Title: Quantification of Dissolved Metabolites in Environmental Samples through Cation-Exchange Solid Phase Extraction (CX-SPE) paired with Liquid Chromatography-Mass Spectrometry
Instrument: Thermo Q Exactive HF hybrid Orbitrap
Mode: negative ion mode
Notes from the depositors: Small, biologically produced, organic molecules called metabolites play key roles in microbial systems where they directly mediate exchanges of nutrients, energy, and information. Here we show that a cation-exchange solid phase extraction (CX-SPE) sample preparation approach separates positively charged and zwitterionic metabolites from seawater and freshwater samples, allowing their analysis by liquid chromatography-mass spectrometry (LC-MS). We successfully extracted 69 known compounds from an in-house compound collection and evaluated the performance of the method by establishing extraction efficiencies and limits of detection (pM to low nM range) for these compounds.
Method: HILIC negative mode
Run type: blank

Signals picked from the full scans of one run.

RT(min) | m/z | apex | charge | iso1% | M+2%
7.11 | 122.071 | 4.7e4 | - | - | -
7.11 | 126.030 | 3.8e4 | - | - | -
7.11 | 136.942 | 3.7e4 | - | - | -
7.13 | 214.080 | 2.6e5 | - | - | -
7.13 | 167.053 | 1.3e5 | - | - | -
7.13 | 114.019 | 1.1e5 | - | - | -
7.13 | 207.050 | 4.3e4 | - | - | -
7.13 | 200.173 | 3.7e4 | - | - | -
7.14 | 227.342 | 6.6e4 | - | - | -
7.14 | 194.994 | 6.4e4 | - | - | -
7.14 | 76.003 | 6.1e4 | - | - | -
7.14 | 166.014 | 5.0e4 | - | - | -
7.17 | 79.956 | 2.2e5 | - | - | -
7.17 | 93.045 | 4.3e4 | - | - | -
7.17 | 82.960 | 3.7e4 | - | - | -
7.19 | 141.001 | 1.4e5 | - | - | -
7.19 | 108.995 | 4.1e4 | - | - | -
7.19 | 119.946 | 3.6e4 | - | - | -
7.19 | 292.892 | 3.4e4 | - | - | -
7.20 | 212.018 | 8.2e4 | - | - | -
7.20 | 471.943 | 4.8e4 | - | - | -
7.20 | 94.962 | 4.8e4 | - | - | -
7.20 | 139.975 | 4.8e4 | - | - | -
7.20 | 78.973 | 4.2e4 | - | - | -
7.20 | 503.207 | 3.4e4 | - | - | -
7.22 | 164.035 | 1.1e5 | - | - | -
7.22 | 145.983 | 4.6e4 | - | - | -
7.22 | 162.030 | 3.9e4 | - | - | -
7.22 | 393.009 | 3.8e4 | - | - | -
7.24 | 61.998 | 8.8e4 | - | - | -
7.24 | 61.009 | 4.5e4 | - | - | -
7.27 | 122.975 | 1.8e5 | - | - | -
7.28 | 214.018 | 2.1e5 | - | - | -
7.28 | 150.030 | 6.2e4 | - | - | -
7.28 | 94.004 | 5.1e4 | - | - | -
7.28 | 198.954 | 3.6e4 | - | - | -
7.28 | 326.188 | 3.5e4 | - | - | -
7.33 | 87.008 | 1.4e5 | - | - | -
7.36 | 117.091 | 4.3e4 | - | - | -
7.38 | 199.097 | 6.1e4 | - | - | -
7.38 | 110.939 | 4.5e4 | - | - | -
7.39 | 167.053 | 1.3e5 | - | - | -
7.39 | 227.338 | 5.3e4 | - | - | -
7.41 | 103.039 | 1.3e5 | - | - | -
7.41 | 127.075 | 3.6e4 | - | - | -
7.41 | 124.990 | 3.6e4 | - | - | -
7.42 | 193.050 | 8.3e4 | - | - | -
7.42 | 144.066 | 5.9e4 | - | - | -
7.44 | 158.126 | 3.5e4 | - | - | -
7.45 | 146.071 | 2.8e5 | - | - | -
7.45 | 144.056 | 2.7e5 | - | - | -
7.45 | 198.078 | 2.6e5 | - | - | -
7.45 | 189.078 | 2.4e5 | - | - | -
7.45 | 172.062 | 2.4e5 | - | - | -
7.45 | 135.067 | 2.3e5 | - | - | -
7.45 | 185.083 | 2.3e5 | - | - | -
7.45 | 162.067 | 2.2e5 | - | - | -
7.45 | 119.024 | 2.2e5 | - | - | -
7.45 | 201.077 | 2.0e5 | - | - | -
7.45 | 202.073 | 1.9e5 | - | - | -
7.45 | 210.078 | 1.9e5 | - | - | -
7.45 | 177.078 | 1.9e5 | - | - | -
7.45 | 225.089 | 1.8e5 | - | - | -
7.45 | 133.040 | 1.6e5 | - | - | -
7.45 | 216.089 | 1.6e5 | - | - | -
7.45 | 179.057 | 1.6e5 | - | - | -
7.45 | 149.046 | 1.5e5 | - | - | -
7.45 | 183.067 | 1.5e5 | - | - | -
7.45 | 160.062 | 1.3e5 | - | - | -
7.45 | 160.051 | 1.3e5 | - | - | -
7.45 | 228.089 | 1.3e5 | - | - | -
7.45 | 155.035 | 1.3e5 | - | - | -
7.45 | 116.024 | 1.2e5 | - | - | -
7.45 | 239.105 | 1.2e5 | - | - | -
7.45 | 237.089 | 1.2e5 | - | - | -
7.45 | 191.093 | 1.2e5 | - | - | -
7.45 | 161.046 | 1.2e5 | - | - | -
7.45 | 89.013 | 1.1e5 | - | - | -
7.45 | 132.867 | 1.1e5 | - | - | -
7.45 | 158.072 | 1.1e5 | - | - | -
7.45 | 121.040 | 1.1e5 | - | - | -
7.45 | 174.067 | 1.1e5 | - | - | -
7.45 | 156.056 | 1.1e5 | - | - | -
7.45 | 190.073 | 1.1e5 | - | - | -
7.45 | 178.062 | 1.1e5 | - | - | -
7.45 | 174.078 | 1.1e5 | - | - | -
7.45 | 158.046 | 1.1e5 | - | - | -
7.45 | 224.093 | 1.0e5 | - | - | -
7.45 | 135.055 | 1.0e5 | - | - | -
7.45 | 203.093 | 9.8e4 | - | - | -
7.45 | 228.070 | 9.6e4 | - | - | -
7.45 | 242.105 | 9.2e4 | - | - | -
7.45 | 110.071 | 9.2e4 | - | - | -
7.45 | 204.089 | 9.1e4 | - | - | -
7.45 | 255.100 | 8.9e4 | - | - | -
7.45 | 169.052 | 8.9e4 | - | - | -
7.45 | 200.057 | 8.9e4 | - | - | -
7.45 | 119.060 | 8.8e4 | - | - | -
7.45 | 201.089 | 8.4e4 | - | - | -
7.45 | 176.082 | 8.0e4 | - | - | -
